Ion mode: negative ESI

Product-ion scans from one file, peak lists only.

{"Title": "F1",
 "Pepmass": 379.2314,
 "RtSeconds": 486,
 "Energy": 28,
 "mz_values": [379.231, 361.221, 199.133, 329.248, 317.231],
 "intensity_values": [100, 22, 19, 15, 11]}

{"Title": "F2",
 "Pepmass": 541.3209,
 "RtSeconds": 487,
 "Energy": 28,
 "mz_values": [541.320, 96.959, 363.221, 177.091, 523.310, 539.353, 79.956, 162.068],
 "intensity_values": [100, 19, 4, 4, 2, 2, 2, 2]}

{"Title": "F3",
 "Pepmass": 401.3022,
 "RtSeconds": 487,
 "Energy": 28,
 "mz_values": [355.297, 131.082, 356.300, 176.092, 100.039, 280.228, 61.987, 71.013, 58.029],
 "intensity_values": [100, 41, 23, 22, 11, 9, 7, 7, 6]}

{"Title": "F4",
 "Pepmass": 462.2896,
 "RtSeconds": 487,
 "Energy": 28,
 "mz_values": [123.011, 462.288, 71.013, 298.275, 74.990, 255.233, 61.987, 338.270, 59.013, 294.280],
 "intensity_values": [100, 62, 40, 29, 27, 21, 18, 16, 15, 11]}

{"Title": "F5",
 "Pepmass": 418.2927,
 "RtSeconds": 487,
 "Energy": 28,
 "mz_values": [61.987, 107.016, 372.311, 89.006],
 "intensity_values": [100, 46, 9, 6]}

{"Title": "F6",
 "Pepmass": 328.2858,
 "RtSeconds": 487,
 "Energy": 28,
 "mz_values": [328.286, 84.044, 280.264, 225.222, 100.039, 59.013, 296.259, 281.268, 286.275, 57.034, 252.232, 226.225],
 "intensity_values": [100, 61, 24, 17, 16, 16, 6, 4, 4, 3, 3, 3]}

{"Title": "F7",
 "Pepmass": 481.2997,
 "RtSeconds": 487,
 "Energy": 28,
 "mz_values": [481.300, 53.479, 53.476, 96.959, 53.591],
 "intensity_values": [100, 5, 2, 2, 1]}

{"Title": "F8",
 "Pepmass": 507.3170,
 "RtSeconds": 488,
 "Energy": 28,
 "mz_values": [461.312, 101.023, 161.045, 61.987, 462.316, 507.314, 71.013, 459.327, 225.222],
 "intensity_values": [100, 28, 25, 24, 22, 22, 17, 16, 15]}

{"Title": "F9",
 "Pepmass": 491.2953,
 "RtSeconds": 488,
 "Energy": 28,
 "mz_values": [125.035, 255.233, 156.053, 169.061, 61.987, 256.237, 110.011, 218.036, 111.019, 126.038],
 "intensity_values": [100, 62, 37, 21, 16, 12, 11, 10, 9, 6]}

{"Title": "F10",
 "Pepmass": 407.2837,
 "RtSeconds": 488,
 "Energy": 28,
 "mz_values": [93.000, 343.267],
 "intensity_values": [100, 38]}

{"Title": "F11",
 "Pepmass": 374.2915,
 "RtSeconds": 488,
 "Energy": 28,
 "mz_values": [328.286, 372.312, 84.045, 329.289],
 "intensity_values": [100, 60, 30, 28]}

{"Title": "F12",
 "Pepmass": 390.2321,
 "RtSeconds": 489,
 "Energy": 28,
 "mz_values": [390.232, 346.242],
 "intensity_values": [100, 12]}

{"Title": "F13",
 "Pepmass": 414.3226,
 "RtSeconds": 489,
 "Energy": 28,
 "mz_values": [113.035, 368.291],
 "intensity_values": [100, 51]}

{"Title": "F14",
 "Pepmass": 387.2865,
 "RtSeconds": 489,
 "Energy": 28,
 "mz_values": [115.050, 296.260, 341.281, 294.280, 73.040, 97.040, 322.275, 297.263, 308.260, 350.253],
 "intensity_values": [100, 54, 36, 22, 21, 14, 14, 12, 11, 7]}

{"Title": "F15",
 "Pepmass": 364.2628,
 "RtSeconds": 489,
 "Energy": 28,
 "mz_values": [364.258],
 "intensity_values": [100]}

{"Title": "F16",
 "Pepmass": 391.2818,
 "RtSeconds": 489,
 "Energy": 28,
 "mz_values": [61.987, 344.281],
 "intensity_values": [100, 7]}

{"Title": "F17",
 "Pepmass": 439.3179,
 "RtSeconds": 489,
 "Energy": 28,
 "mz_values": [185.092, 439.318, 141.066, 167.082, 393.312, 186.096, 66.034],
 "intensity_values": [100, 45, 37, 21, 11, 8, 6]}

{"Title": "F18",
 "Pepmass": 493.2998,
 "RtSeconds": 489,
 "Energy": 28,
 "mz_values": [493.300, 96.959, 491.286, 125.035, 255.233, 156.053, 110.011, 256.237, 169.061, 126.038, 54.924],
 "intensity_values": [100, 15, 13, 12, 5, 4, 2, 2, 2, 1, 1]}

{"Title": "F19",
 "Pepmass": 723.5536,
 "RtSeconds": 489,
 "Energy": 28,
 "mz_values": [677.548, 678.552, 679.389, 281.248, 397.134],
 "intensity_values": [100, 40, 17, 17, 14]}

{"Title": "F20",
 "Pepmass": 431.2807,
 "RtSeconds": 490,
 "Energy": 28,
 "mz_values": [175.076, 413.267, 386.273, 255.197, 296.259],
 "intensity_values": [100, 50, 36, 26, 25]}

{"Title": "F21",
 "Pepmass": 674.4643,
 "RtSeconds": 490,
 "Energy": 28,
 "mz_values": [628.459, 629.463, 372.218, 328.191, 674.467, 354.207, 61.987, 384.219],
 "intensity_values": [100, 38, 14, 11, 10, 10, 8, 7]}

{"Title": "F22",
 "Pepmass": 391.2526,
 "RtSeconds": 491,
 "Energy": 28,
 "mz_values": [391.253, 389.238, 96.959, 346.243, 79.956, 80.964, 327.234, 347.223],
 "intensity_values": [100, 30, 29, 4, 3, 3, 2, 2]}

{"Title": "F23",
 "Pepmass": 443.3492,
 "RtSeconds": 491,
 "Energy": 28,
 "mz_values": [397.344, 112.985, 399.320, 398.346, 398.245],
 "intensity_values": [100, 52, 24, 23, 22]}

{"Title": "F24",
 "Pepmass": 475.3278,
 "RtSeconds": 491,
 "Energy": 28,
 "mz_values": [61.987, 429.333, 123.011, 430.336, 431.314, 413.306],
 "intensity_values": [100, 83, 32, 27, 27, 26]}

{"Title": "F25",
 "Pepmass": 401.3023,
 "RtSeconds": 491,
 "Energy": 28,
 "mz_values": [355.297, 131.082, 61.987, 356.300, 255.231],
 "intensity_values": [100, 41, 20, 18, 9]}

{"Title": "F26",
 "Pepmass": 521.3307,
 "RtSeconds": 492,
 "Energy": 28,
 "mz_values": [521.331, 96.959, 519.315, 79.956, 57.927, 57.924, 95.951],
 "intensity_values": [100, 25, 14, 5, 4, 2, 2]}

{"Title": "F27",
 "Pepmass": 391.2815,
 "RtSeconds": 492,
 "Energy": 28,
 "mz_values": [61.987, 255.232],
 "intensity_values": [100, 14]}

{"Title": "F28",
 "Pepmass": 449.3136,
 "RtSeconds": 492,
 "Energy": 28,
 "mz_values": [449.314, 135.030, 357.266, 61.987, 358.268, 134.022, 402.283, 136.035, 386.273],
 "intensity_values": [100, 78, 33, 13, 8, 5, 5, 4, 3]}

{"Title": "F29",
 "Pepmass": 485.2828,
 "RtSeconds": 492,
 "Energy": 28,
 "mz_values": [483.302, 485.282],
 "intensity_values": [100, 52]}

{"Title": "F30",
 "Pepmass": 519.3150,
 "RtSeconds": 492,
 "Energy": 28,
 "mz_values": [519.316, 96.959, 79.956, 57.927],
 "intensity_values": [100, 8, 5, 2]}
